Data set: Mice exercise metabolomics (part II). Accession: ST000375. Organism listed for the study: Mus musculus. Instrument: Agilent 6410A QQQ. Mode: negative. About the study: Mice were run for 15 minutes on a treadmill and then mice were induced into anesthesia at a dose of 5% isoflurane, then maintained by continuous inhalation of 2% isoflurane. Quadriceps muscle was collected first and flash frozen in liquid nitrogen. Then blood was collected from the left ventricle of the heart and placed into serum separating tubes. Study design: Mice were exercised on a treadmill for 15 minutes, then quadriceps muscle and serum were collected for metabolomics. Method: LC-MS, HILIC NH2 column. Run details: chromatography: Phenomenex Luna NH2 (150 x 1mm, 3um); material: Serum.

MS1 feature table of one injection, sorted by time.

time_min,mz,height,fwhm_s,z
6.55,110.978,2.1e3,9,-
6.55,133.994,1.4e3,9,-
6.55,316.069,1.2e3,6,-
6.55,199.806,9.8e2,33,-
6.57,595.289,1.5e3,16,1
6.57,199.171,1.0e3,81,-
6.57,326.026,9.4e2,18,-
6.58,248.045,2.8e3,30,-
6.58,488.113,2.7e3,11,1
6.58,1195.733,2.4e3,12,1
6.58,177.044,1.3e3,42,-
6.58,844.518,1.1e3,11,1
6.60,452.137,3.7e3,12,-
6.60,210.935,1.6e3,11,-
6.60,822.526,1.6e3,15,1
6.62,663.323,1.7e3,10,1
6.62,403.230,1.2e3,13,-
6.62,330.978,9.7e2,21,-
6.63,136.893,1.3e3,62,-
6.65,571.290,3.9e3,12,1
6.65,274.054,2.3e3,32,-
6.65,802.561,1.9e3,12,1
6.65,274.176,1.1e3,6,-
6.65,258.922,1.0e3,24,-
6.67,197.808,2.0e3,15,-
6.67,734.500,2.0e3,11,1
6.67,209.071,1.3e3,72,-
6.67,241.218,1.1e3,69,-
6.67,316.063,9.7e2,16,-
6.68,176.046,2.8e3,99,-
6.68,232.925,1.4e3,27,-
6.68,235.182,1.2e3,39,-
6.68,137.027,9.5e2,10,-
6.68,599.096,9.0e2,39,-
6.70,345.092,1.6e3,31,-
6.72,195.812,1.9e3,66,-
6.72,210.934,1.6e3,12,-
6.72,194.908,1.5e3,28,-
6.72,330.082,1.3e3,10,-
6.72,337.125,1.2e3,9,-
6.72,329.097,1.1e3,50,-
6.73,208.936,3.7e3,28,-
6.73,270.210,2.3e3,8,-
6.73,146.089,1.2e3,14,-
6.73,280.985,1.2e3,69,-
6.73,262.063,9.5e2,10,-
6.73,286.914,8.6e2,20,-
6.75,276.050,1.1e3,9,-
6.77,329.208,1.3e3,8,-
6.77,503.258,1.1e3,13,1
6.77,389.216,1.1e3,5,-
6.77,268.188,9.0e2,8,-
6.78,339.112,9.2e2,6,-
6.80,193.055,3.2e3,129,-
6.80,303.138,1.8e3,10,-
6.80,417.076,1.7e3,47,-
6.82,130.994,1.6e3,135,-
6.83,694.958,8.9e2,71,-
6.87,141.018,1.6e3,55,-
6.88,159.104,2.3e3,7,-
6.88,315.176,1.7e3,12,1
6.88,566.163,1.4e3,10,-
6.90,61.990,3.8e3,10,-
6.90,330.073,2.2e3,12,-
6.90,161.047,9.3e2,8,-
6.90,762.510,9.2e2,51,-
6.92,566.157,1.6e3,12,-
6.93,210.008,1.4e3,10,-
6.93,983.996,9.0e2,13,-
6.95,205.108,1.2e3,10,-
6.97,157.089,1.4e3,10,-
6.97,209.068,1.1e3,15,-
6.98,208.073,2.3e3,138,-
6.98,155.002,1.3e3,9,-
7.00,225.108,1.5e3,12,-
7.00,326.032,1.1e3,59,-
7.02,168.079,8.8e2,16,-
7.03,267.222,9.8e2,24,-
7.03,194.055,9.0e2,16,-
7.03,201.977,9.0e2,8,-
7.05,199.980,2.2e3,9,-
7.05,256.194,1.1e3,5,-
7.05,304.054,1.1e3,14,-
7.07,357.073,2.9e3,8,1
7.07,410.156,1.1e3,10,-
7.07,504.118,1.1e3,7,-
7.07,330.978,9.1e2,21,-
7.07,194.987,8.7e2,15,-
7.08,256.235,1.9e3,13,-
7.08,374.174,1.6e3,8,-
7.08,145.092,9.1e2,15,-
7.12,258.921,1.0e3,11,-
7.15,305.049,3.0e3,36,-
7.15,197.809,2.0e3,23,-
7.15,154.948,1.8e3,75,-
7.15,230.987,1.5e3,5,-
7.15,274.176,1.5e3,23,-
7.15,280.984,1.1e3,10,-
7.17,210.931,2.0e3,6,-
7.17,304.056,1.6e3,7,-
7.17,232.925,1.5e3,16,-
7.22,325.034,2.8e3,6,-
7.22,263.061,2.1e3,6,1
7.22,171.144,1.7e3,5,-
7.22,149.991,1.1e3,9,-
7.22,284.274,1.0e3,5,-
7.23,285.109,4.0e3,5,-
7.23,172.106,2.9e3,5,-
7.23,193.061,2.8e3,5,-
7.23,130.066,2.8e3,5,-
7.23,176.052,2.7e3,5,-
7.23,143.114,1.6e3,5,-
7.23,271.090,1.3e3,9,-
7.23,187.104,9.3e2,15,-
7.25,305.056,3.4e3,5,1
7.25,177.048,1.8e3,4,-
7.25,59.020,1.7e3,5,-
7.25,417.081,1.7e3,5,-
7.25,194.911,1.5e3,7,-
7.25,180.997,1.2e3,5,-
7.25,209.077,1.1e3,5,-
7.25,241.224,1.0e3,4,-
7.25,261.135,9.9e2,16,-
7.25,380.982,8.8e2,14,-
7.27,274.061,1.9e3,5,-
7.27,88.047,1.9e3,5,-
7.27,141.022,1.6e3,8,-
7.27,269.084,1.1e3,6,-
7.27,258.928,1.1e3,8,-
7.27,136.898,8.9e2,5,-
7.28,210.939,1.9e3,8,-
7.28,304.060,1.4e3,16,-
7.28,339.044,1.3e3,6,-
7.28,238.034,9.9e2,12,-
7.30,274.179,1.9e3,16,-
7.32,1040.039,2.0e3,33,-
7.32,141.018,1.7e3,9,-
7.32,806.991,1.1e3,43,-
7.32,327.026,1.1e3,6,-
7.32,1031.978,1.0e3,53,-
7.33,268.078,4.5e3,8,-
7.33,131.072,2.7e3,8,-
7.33,982.996,2.2e3,57,-
7.33,199.806,9.7e2,9,-
7.35,171.137,2.3e3,7,-
7.35,967.001,2.3e3,148,-
7.35,197.810,1.6e3,6,-
7.35,227.140,1.2e3,6,-
7.35,258.922,1.1e3,34,-
7.37,130.061,2.5e3,24,-
7.37,154.947,1.8e3,30,-
7.37,163.042,1.2e3,9,-
7.37,235.182,1.2e3,36,-
7.37,482.122,1.1e3,26,-
7.38,88.041,1.8e3,25,-
7.40,171.103,3.8e3,10,-
7.40,195.811,1.8e3,32,-
7.40,380.974,8.6e2,27,-
7.42,172.958,3.4e3,28,-
7.42,59.015,1.6e3,41,-
7.42,237.092,1.1e3,8,-
7.42,280.984,1.0e3,26,-
7.42,599.096,1.0e3,25,-
7.42,377.088,9.0e2,28,-
7.43,285.102,4.3e3,46,-
7.43,597.098,1.4e3,70,-
7.43,286.913,1.4e3,29,-
7.43,271.083,1.3e3,15,-
7.43,177.043,1.1e3,8,-
7.43,262.065,9.8e2,10,-
7.45,210.933,2.0e3,30,-
7.45,265.147,9.2e2,8,-
7.45,388.134,9.1e2,32,-
7.47,483.117,3.2e3,30,-
7.47,194.906,1.7e3,27,-
7.47,163.041,1.4e3,20,-
7.47,331.102,1.0e3,21,-
7.47,330.977,8.7e2,11,-
7.48,238.027,2.0e3,20,-
7.48,280.150,1.7e3,16,-
7.48,250.045,1.2e3,13,-
7.48,199.169,9.8e2,24,-
7.50,157.123,3.0e3,22,1
7.50,176.046,2.4e3,36,-
7.50,143.108,1.8e3,55,-
7.50,194.052,1.7e3,12,-
7.50,209.068,1.1e3,24,-
7.50,241.217,1.0e3,20,-
7.50,199.805,9.1e2,33,-
7.52,248.043,3.0e3,23,-
7.52,225.062,1.4e3,18,-
7.52,202.051,9.3e2,20,-
7.53,514.284,2.6e3,15,-
7.55,232.924,1.7e3,18,-
7.55,188.104,1.7e3,25,-
7.55,358.198,1.0e3,14,-
7.55,129.092,1.0e3,96,-
7.57,283.264,3.6e3,58,-
7.57,263.053,2.5e3,13,1
7.57,417.074,1.6e3,21,-
